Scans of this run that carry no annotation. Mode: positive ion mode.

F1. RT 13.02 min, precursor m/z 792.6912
86.1000 [7]; 111.1188 [9]; 137.1328 [8]
148.1152 [9]; 189.1590 [8]; 195.1178 [8]
199.1679 [7]; 201.1643 [11]; 283.2596 [7]
309.1784 [8]; 311.2914 [100]; 312.3000 [31]
356.3161 [8]; 381.3479 [8]; 393.1111 [7]
480.3570 [8]; 497.3220 [8]; 515.2646 [7]
722.6582 [10]; 759.6573 [9]; 789.6367 [17]
790.6320 [11]

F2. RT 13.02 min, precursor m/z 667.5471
95.0791 [7]; 101.0846 [8]; 131.0819 [7]
158.1201 [8]; 163.1475 [7]; 175.1404 [10]
183.1034 [7]; 184.1495 [7]; 226.9504 [16]
283.2563 [6]; 284.2666 [12]; 289.1566 [7]
327.2445 [6]; 337.1024 [15]; 365.1378 [22]
437.4302 [9]; 551.3322 [10]; 597.4961 [7]
652.6136 [9]; 664.5901 [8]; 665.5601 [22]
667.5464 [100]

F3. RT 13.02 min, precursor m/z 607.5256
121.0246 [6]; 132.0834 [6]; 132.9864 [6]
158.9610 [7]; 209.0783 [5]; 255.2296 [37]
257.1522 [6]; 257.2354 [7]; 267.1165 [5]
285.2655 [5]; 295.1586 [6]; 298.2750 [5]
310.2824 [7]; 311.3458 [5]; 337.1151 [7]
338.1050 [5]; 365.1327 [15]; 366.1428 [5]
455.4980 [11]; 605.4868 [5]; 605.5304 [10]
607.5255 [100]

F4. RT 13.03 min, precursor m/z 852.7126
123.1139 [3]; 175.1344 [7]; 177.1127 [3]
178.1257 [3]; 195.1504 [3]; 223.0586 [2]
228.2369 [3]; 271.2572 [4]; 282.7793 [3]
283.2630 [100]; 284.2661 [23]; 285.2633 [4]
415.3364 [5]; 437.2288 [2]; 498.3650 [3]
565.4197 [4]; 567.4317 [3]; 782.5837 [4]
848.6619 [4]; 849.6710 [6]; 850.6765 [7]
852.7122 [21]

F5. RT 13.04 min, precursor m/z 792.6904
95.0883 [9]; 148.1254 [11]; 151.1130 [12]
165.1292 [9]; 175.1066 [11]; 213.9192 [9]
216.9177 [9]; 226.9473 [13]; 247.0940 [11]
291.2789 [9]; 311.2931 [100]; 312.2963 [25]
398.3517 [10]; 493.3773 [9]; 565.4263 [10]
721.6179 [18]; 788.6324 [10]; 788.7022 [9]
789.6301 [22]; 790.5615 [18]; 790.6760 [9]
792.6841 [11]

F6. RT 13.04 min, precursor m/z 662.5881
142.9868 [6]; 151.1111 [8]; 158.9623 [6]
166.0875 [8]; 190.1656 [7]; 195.1353 [7]
226.9524 [9]; 262.1395 [7]; 263.1191 [6]
269.2452 [10]; 283.2611 [100]; 284.2670 [25]
309.2762 [12]; 311.2883 [13]; 366.1321 [6]
388.0506 [6]; 400.7645 [6]; 409.7728 [6]
495.2609 [6]; 551.3492 [11]; 565.5701 [6]
660.5862 [7]

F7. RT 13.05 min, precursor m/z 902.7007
125.0696 [25]; 132.8796 [15]; 151.1117 [18]
175.1441 [15]; 226.9507 [48]; 233.1793 [19]
244.1614 [15]; 277.2226 [30]; 284.2644 [20]
343.0381 [16]; 365.1361 [21]; 423.3582 [18]
439.3174 [16]; 525.3318 [19]; 589.4203 [17]
620.9275 [15]; 687.1485 [17]; 899.4263 [27]
899.7249 [36]; 899.9340 [18]; 900.7072 [25]
902.6995 [100]

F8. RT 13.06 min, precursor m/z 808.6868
95.0845 [6]; 100.1128 [6]; 111.0746 [9]
133.0852 [7]; 140.9769 [6]; 149.1357 [7]
189.1646 [7]; 205.1907 [6]; 226.9522 [6]
269.2357 [6]; 283.2640 [100]; 284.2660 [17]
286.2587 [6]; 293.2155 [11]; 309.2727 [6]
367.3553 [8]; 413.3764 [10]; 626.5215 [6]
805.6448 [7]; 806.2309 [6]; 806.6465 [9]
806.6793 [8]

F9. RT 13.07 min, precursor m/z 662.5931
207.1429 [7]; 219.1749 [6]; 247.1741 [8]
267.1196 [7]; 269.2538 [14]; 283.1474 [6]
283.2624 [100]; 284.2652 [28]; 285.2718 [8]
311.2936 [23]; 319.1891 [11]; 337.1005 [9]
337.1644 [6]; 351.1330 [6]; 393.2270 [6]
403.3275 [7]; 406.9220 [7]; 439.2010 [10]
495.2512 [8]; 550.4824 [7]; 659.5178 [17]
660.5229 [9]

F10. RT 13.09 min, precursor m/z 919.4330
119.0524 [60]; 119.0738 [28]; 133.0892 [67]
147.0506 [28]; 160.1059 [22]; 163.0805 [68]
207.1042 [100]; 227.1724 [21]; 251.1295 [56]
267.1544 [21]; 295.1550 [35]; 302.7102 [23]
381.2275 [40]; 383.2102 [21]; 425.2521 [53]
427.2499 [20]; 459.3288 [24]; 886.9227 [22]
916.7413 [23]; 916.9619 [25]; 917.7415 [67]
919.4364 [72]

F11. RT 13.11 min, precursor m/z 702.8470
117.0905 [12]; 148.1169 [12]; 157.1236 [20]
163.0773 [23]; 175.1303 [22]; 226.9501 [24]
233.1714 [14]; 309.2806 [13]; 311.2960 [41]
312.3000 [15]; 337.2699 [13]; 339.2885 [15]
362.9302 [20]; 364.2588 [18]; 365.1345 [100]
387.2353 [19]; 430.9290 [22]; 445.2764 [24]
495.3069 [13]; 503.3090 [16]; 563.3807 [14]
621.4387 [12]

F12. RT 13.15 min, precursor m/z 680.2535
175.1315 [3]; 337.1041 [44]; 338.1065 [8]
365.1345 [100]; 366.1372 [21]; 367.1392 [3]
447.2893 [3]; 505.3350 [2]; 621.4216 [2]

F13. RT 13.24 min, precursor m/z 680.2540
226.9493 [2]; 337.1021 [46]; 338.1064 [12]
365.1345 [100]; 366.1364 [21]; 367.1404 [4]

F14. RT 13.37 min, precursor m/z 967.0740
175.1111 [5]; 216.9219 [5]; 220.9352 [7]
263.1698 [5]; 288.9185 [7]; 454.3221 [6]
486.7859 [10]; 491.2358 [5]; 516.1080 [7]
549.2848 [5]; 561.1262 [6]; 567.8810 [5]
608.7711 [5]; 648.8215 [6]; 701.8622 [5]
721.3141 [6]; 873.3994 [5]; 887.3470 [5]
921.9173 [7]; 922.0085 [100]; 923.0094 [46]
924.0073 [5]

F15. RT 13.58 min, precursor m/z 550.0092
115.9622 [25]; 133.9727 [16]; 184.9547 [8]
233.0735 [13]; 283.0256 [14]; 337.1047 [100]
338.1066 [17]; 384.0946 [11]; 385.4598 [9]
413.7002 [8]; 456.7437 [8]; 462.2416 [9]
470.9886 [10]; 480.9969 [14]; 495.7808 [8]
508.9879 [10]; 509.4819 [10]; 527.0111 [18]
528.0259 [10]; 529.3134 [9]; 531.5153 [9]
536.9872 [10]

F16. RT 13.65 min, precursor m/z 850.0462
107.9326 [7]; 125.0344 [7]; 167.0534 [8]
233.0740 [8]; 337.1116 [8]; 341.2244 [7]
379.9497 [8]; 387.1251 [7]; 418.3834 [5]
516.8563 [6]; 536.9990 [7]; 591.8883 [11]
700.6865 [6]; 720.3493 [8]; 728.8336 [7]
777.5604 [7]; 781.8794 [7]; 807.9267 [7]
808.0029 [100]; 809.0070 [16]; 809.9897 [7]
829.5242 [7]

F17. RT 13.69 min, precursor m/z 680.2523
311.0487 [5]; 337.1020 [53]; 337.1469 [3]
338.1103 [8]; 358.9377 [4]; 361.2776 [3]
365.1346 [100]; 366.1369 [21]; 367.1376 [7]
411.9183 [4]; 497.9812 [3]; 533.9380 [3]
576.8357 [3]; 585.7208 [3]; 629.7086 [3]
646.6164 [4]

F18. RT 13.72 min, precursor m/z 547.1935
115.9605 [10]; 133.9687 [8]; 151.9819 [8]
155.1465 [7]; 168.0022 [11]; 222.9006 [7]
233.0794 [13]; 244.9119 [8]; 337.1062 [100]
338.0797 [9]; 338.1056 [17]; 369.0502 [8]
384.4569 [11]; 399.0689 [9]; 407.0687 [10]
434.8075 [8]; 434.9021 [8]; 448.9395 [10]
462.0675 [7]; 508.4823 [8]; 509.4744 [7]
534.3036 [8]

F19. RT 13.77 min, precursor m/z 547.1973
105.0330 [7]; 113.9626 [7]; 115.9571 [11]
133.9665 [14]; 151.9814 [13]; 234.0776 [7]
337.1041 [100]; 338.1191 [10]; 417.0614 [8]
424.7335 [6]; 433.7089 [9]; 441.9809 [7]
451.0616 [8]; 472.8397 [8]; 476.7281 [7]
490.8088 [7]; 493.0129 [8]; 503.1087 [7]
505.7814 [8]; 509.4750 [8]; 526.9932 [8]
535.9822 [9]

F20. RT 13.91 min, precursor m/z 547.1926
115.9690 [6]; 133.9842 [8]; 164.9182 [5]
201.0018 [6]; 233.0746 [12]; 337.1043 [100]
338.1078 [20]; 340.1300 [4]; 341.0144 [4]
385.8685 [4]; 402.9226 [4]; 411.1387 [6]
415.8981 [6]; 423.9061 [5]; 448.7847 [5]
450.8107 [4]; 451.7624 [6]; 478.8124 [6]
494.9631 [5]; 498.9383 [4]; 499.9477 [6]
513.8176 [6]

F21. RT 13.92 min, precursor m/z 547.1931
97.9959 [4]; 133.9558 [3]; 233.0784 [11]
337.1048 [100]; 338.1074 [14]; 339.1025 [6]
399.0687 [9]; 415.0415 [4]; 417.0878 [4]
431.1150 [3]; 438.7677 [4]; 443.9809 [3]
447.0128 [3]; 464.4820 [3]; 465.7903 [4]
469.1557 [4]; 499.9828 [3]; 503.7954 [3]
507.4895 [3]; 508.9839 [4]; 517.9791 [6]
534.8030 [3]

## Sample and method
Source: Homo sapiens
Acquired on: maXis
Study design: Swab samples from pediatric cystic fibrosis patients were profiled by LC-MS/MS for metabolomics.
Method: maXis LC-MS/MS
Clinical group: pediatric cystic fibrosis
Study: Pediatric CF samples
Keywords: Cystic fibrosis, pediatric
